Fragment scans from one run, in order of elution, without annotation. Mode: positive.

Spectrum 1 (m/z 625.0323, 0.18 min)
477.9884	4
540.0054	12
558.0160	4
622.0286	100
623.0315	17

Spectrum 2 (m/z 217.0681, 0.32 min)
106.0643	5
119.0326	6
120.0786	4
134.0577	5
136.0626	29
137.0712	7
148.0617	58
160.0615	100
161.0698	6
176.0911	13
186.0784	7
187.0826	7
202.1079	40
215.1094	6
215.1441	4

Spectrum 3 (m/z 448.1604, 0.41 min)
144.0646	5
163.0349	4
215.0941	17
216.1003	4
274.1072	100
275.1105	22
276.1159	4
278.1364	4
402.1540	31
403.1574	11
430.1548	5
448.1614	90

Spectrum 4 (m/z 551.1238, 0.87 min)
117.0344	4
135.0418	11
138.0650	7
145.0257	5
163.0385	100
164.0412	17
195.0875	95
196.0897	7
237.0069	6
377.0862	5
393.0462	4
411.0547	9
429.0727	9

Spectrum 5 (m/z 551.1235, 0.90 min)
135.0447	8
145.0260	9
163.0383	100
164.0424	11
195.0877	100
196.0892	10
197.0917	7
273.0294	5
411.0594	9
429.0755	10
447.0849	5
549.2119	4

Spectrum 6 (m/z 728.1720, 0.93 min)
163.0383	46
164.0441	5
185.0181	9
197.0360	4
215.0529	17
359.0762	5
377.0844	100
378.0904	15

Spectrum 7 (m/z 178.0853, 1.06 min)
93.0456	4
108.0692	6
121.0747	71
122.0831	25
126.0426	5
132.0686	4
133.0754	100
135.0906	15
136.0767	6
147.0676	4
150.0890	5
162.0909	5
178.0867	4

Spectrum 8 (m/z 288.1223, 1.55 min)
135.0394	10
152.9877	5
158.9731	6
163.0410	17
184.9870	6
198.0523	16
199.0611	6
212.0729	12
213.0722	6
230.0792	5
239.0208	9
240.0696	12
257.0284	7
258.0758	100
259.0776	11
273.0998	99
274.1034	10
286.1261	5
288.1244	69

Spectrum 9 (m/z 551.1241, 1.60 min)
135.0449	7
145.0270	6
163.0388	100
164.0432	13
195.0874	41
196.0890	5
197.1277	20
249.0261	4
411.0617	6
429.0674	4

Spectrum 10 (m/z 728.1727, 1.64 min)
163.0383	25
215.0509	7
377.0828	100
378.0886	11

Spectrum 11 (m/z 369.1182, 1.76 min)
135.0438	6
145.0265	59
146.0266	5
149.0603	6
159.0856	5
163.0375	22
177.0539	100
178.0553	10
192.0872	26
238.0881	7

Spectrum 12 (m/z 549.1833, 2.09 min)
138.0654	5
163.0384	24
195.0872	100
196.0903	11

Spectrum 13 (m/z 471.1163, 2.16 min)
84.9607	8
117.0343	4
124.9906	4
135.0443	9
138.0647	7
145.0280	8
163.0385	100
164.0411	10
165.0447	5
195.0867	30
213.0053	5
231.0148	6
249.0290	5
255.0183	5
273.0275	15
279.0374	4
297.0502	22
315.0601	17
369.0458	4
387.0591	5
393.0501	11
411.0617	14
429.0730	23

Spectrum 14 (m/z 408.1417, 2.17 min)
122.0409	6
126.0245	5
138.0660	12
144.0380	17
153.0418	19
166.0457	22
175.0506	11
194.0805	13
195.0548	8
195.0863	80
196.0907	10
204.0635	22
210.0758	9
217.0683	58
218.0802	8
223.0665	16
232.0717	99
233.0767	10
237.0271	5
241.0752	100
255.0415	8
269.0566	11
273.0507	14
287.0633	20
320.1080	28

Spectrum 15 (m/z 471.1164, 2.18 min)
84.9592	11
117.0348	6
124.9917	6
135.0440	11
136.0491	4
138.0639	5
145.0264	10
163.0389	100
164.0425	12
170.9937	4
195.0875	30
196.0861	6
203.0193	5
231.0197	10
237.0060	5
255.0186	5
273.0278	10
297.0516	9
315.0580	11
317.0542	7
369.0699	4
370.0506	4
387.0552	5
393.0426	6
405.0667	6
411.0608	14
412.0637	5
429.0723	17
430.0775	4

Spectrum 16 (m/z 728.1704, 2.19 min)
163.0383	21
377.0845	100
378.0872	11

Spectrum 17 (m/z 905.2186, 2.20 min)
138.0647	6
163.0390	100
164.0441	8
195.0862	83
255.0674	4
283.0645	8
284.0608	4
301.0730	7
325.0705	13
343.0801	5
374.0756	34
375.0793	5
377.0844	4
405.0715	6
429.0728	7
517.1346	13
551.1335	38
551.2135	4
551.6289	11
552.1232	13
567.0966	7
585.1148	11
747.1456	13
748.1480	9

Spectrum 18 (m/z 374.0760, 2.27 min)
117.0336	14
124.9915	7
135.0437	33
143.0000	7
145.0254	23
163.0383	100
164.0428	8
189.0067	7
195.0896	6
213.0092	4
218.9951	7
231.0193	6
237.0043	12
255.0187	17
267.0381	5
273.0272	17

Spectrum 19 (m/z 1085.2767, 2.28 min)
163.0389	15
377.0841	100
378.0878	16
747.1450	5

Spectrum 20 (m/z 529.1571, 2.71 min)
135.0467	5
136.0453	5
145.0244	6
163.0385	100
164.0393	12
195.0871	52
527.1892	5

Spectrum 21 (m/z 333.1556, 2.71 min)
111.0421	7
120.0802	52
135.0423	12
145.0277	12
163.0388	100
181.0480	7
186.0906	11
231.1105	20
331.1217	4
331.1726	5

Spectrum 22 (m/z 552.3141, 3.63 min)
110.0711	4
163.0379	18
166.0965	4
177.0538	4
183.1161	7
184.1075	100
185.1075	11
211.0790	5
229.1311	14
237.0540	5
255.0652	13
265.0503	16
267.1477	9
269.0845	7
283.0638	9
284.0695	5
297.0760	18
297.1933	8
298.0804	7
315.0836	4
366.1347	4
549.2198	9
550.1705	7
550.2194	16
550.2875	9

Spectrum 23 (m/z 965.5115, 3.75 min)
229.1229	4
239.1792	7
285.1846	100
286.1877	22
303.1954	42
304.1985	10

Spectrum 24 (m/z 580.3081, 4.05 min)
86.0977	4
110.0711	5
130.0605	7
155.1176	14
159.0931	5
163.0374	9
177.0556	4
182.0810	4
183.1122	40
184.1139	8
197.1279	100
198.1315	19
211.1060	16
225.1224	59
226.1258	10
228.1334	50
229.1356	8
270.1221	4
295.1420	4
296.1976	11
299.1306	4
329.1803	5
339.1698	16
340.1698	4
399.1816	4
407.2297	59
408.2350	8
418.1806	4
452.2495	60
453.2541	15
563.2836	15
564.2666	5
577.2187	10
577.2608	12
577.3080	7
578.2254	19

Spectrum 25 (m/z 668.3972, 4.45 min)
86.0970	32
163.0389	6
199.1781	9
227.1725	4
241.0814	4
284.1242	7
312.1187	46
313.1222	5
397.2076	78
398.2101	17
425.2035	100
426.2063	23
510.2959	10
538.2869	43
539.2926	11
651.3710	5

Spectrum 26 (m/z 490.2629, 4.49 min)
120.0816	2
137.0594	2
147.0434	31
148.0469	3
149.0581	2
161.0595	3
163.0390	2
194.0910	8
195.0918	2
202.0895	2
219.1116	2
230.0830	2
251.1147	2
251.1433	2
255.1423	4
265.1161	2
269.1151	2
271.1368	2
279.1288	2
293.1532	7
297.1426	2
301.1194	2
307.1728	13
308.1760	4
311.1610	8
312.1741	2
313.0737	2
327.1594	2
329.1745	40
330.1788	10
392.2133	3
395.1734	2
406.2439	4
487.2068	2
488.1997	4
490.2635	100

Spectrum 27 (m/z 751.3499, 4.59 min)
120.0817	1
127.0367	1
145.0501	1
159.0881	1
163.0405	1
244.1320	1
247.1176	3
318.1520	1
393.1706	1
633.3090	1
748.3162	3
748.4099	2
749.2830	3
749.3941	1
751.3508	100

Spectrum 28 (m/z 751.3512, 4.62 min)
120.0794	3
163.0378	4
211.1422	2
229.1524	2
259.1220	3
446.1556	2
449.1596	2
468.2276	2
736.2578	2
748.3096	3
748.3503	3
748.4144	3
748.4551	3
749.2439	2
749.2850	4
749.4116	3
751.3516	100

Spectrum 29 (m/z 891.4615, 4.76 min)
86.0987	6
120.0804	18
121.0840	4
136.0737	4
181.0974	5
199.1059	15
227.1025	44
228.1069	6
275.1090	5
340.1848	5
362.1710	14
372.1929	27
390.1673	31
391.1736	6
407.1927	100
408.1965	23
457.2792	11
485.2747	24
486.2789	7
520.2783	4
539.2366	4
711.3731	8
712.3741	4
889.3766	4

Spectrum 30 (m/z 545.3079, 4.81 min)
151.1228	32
152.1258	5
163.0372	5
183.1525	4
207.1124	100
208.1172	12
211.1431	5
226.1178	46
227.1190	6
292.2003	7
339.2043	21
340.2079	4
543.1836	4
543.2236	6

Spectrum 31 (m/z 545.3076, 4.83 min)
120.0790	5
130.0654	4
151.1218	21
207.1120	100
208.1149	14
226.1177	50
227.1196	9
339.1998	16
340.2099	5
384.1476	4
487.2313	9
543.2019	5
543.2534	6

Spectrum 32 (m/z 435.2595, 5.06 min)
81.0352	4
116.0697	5
151.1223	38
179.1182	11
207.0766	5
207.1125	100
208.1172	20
222.1106	16
229.1542	7
292.2014	11
335.1927	46
336.1934	8
435.2627	5

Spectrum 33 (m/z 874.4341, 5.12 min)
86.0976	12
120.0810	21
136.0786	6
163.0378	7
185.1623	7
197.1254	6
199.1790	13
213.1607	25
227.1741	8
281.2207	7
320.1579	27
326.2443	68
327.2460	7
340.2575	27
344.1566	6
372.1482	6
372.1943	12
373.1967	9
390.1655	100
391.1714	26
433.2410	9
439.3278	49
440.3336	11
448.2518	7
453.3445	9
457.2815	8
475.2336	6
503.2576	9
524.4178	9
552.4127	23
553.4121	19
871.3832	8
871.5641	8
872.2733	7
872.4280	8
872.4911	7

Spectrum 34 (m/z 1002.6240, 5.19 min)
152.1049	2
272.1566	2
310.2115	2
352.1725	2
391.2397	2
489.3030	5
511.3531	1
572.3444	3
574.3652	2
590.3578	5
591.3594	2
671.4108	5
672.4135	3
689.4144	2
690.4173	2
760.4598	9
761.4672	3
873.5472	5
874.5486	2
999.3363	2
1000.4412	2
1000.6247	2
1002.6243	100

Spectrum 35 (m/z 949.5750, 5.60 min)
263.1753	7
337.1580	5
630.4240	8
631.4282	5
947.4814	7
949.5739	100

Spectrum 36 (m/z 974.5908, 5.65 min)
686.8037	3
974.5901	100

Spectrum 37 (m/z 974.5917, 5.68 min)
974.4719	4
974.5881	100

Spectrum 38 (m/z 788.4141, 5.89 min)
717.3690	8
718.3825	8
788.4182	100

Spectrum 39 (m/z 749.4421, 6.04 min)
523.2783	2
590.3484	1
591.3574	1
592.3303	1
618.3444	1
636.3584	14
637.3676	5
638.3520	1
705.4157	2
706.4200	1
731.4241	1
732.4366	1
747.3753	1
749.4439	100

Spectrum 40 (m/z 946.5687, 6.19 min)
832.4799	10
944.4534	6
946.5661	100

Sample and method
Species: Coffea arabica
MS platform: maXis
Latitude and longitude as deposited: 32.87 N, 117.23 W
Coffee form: ground
Extract: ethanol-water (9:1)
Method: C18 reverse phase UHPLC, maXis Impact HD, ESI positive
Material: brewed liquid coffee
Project: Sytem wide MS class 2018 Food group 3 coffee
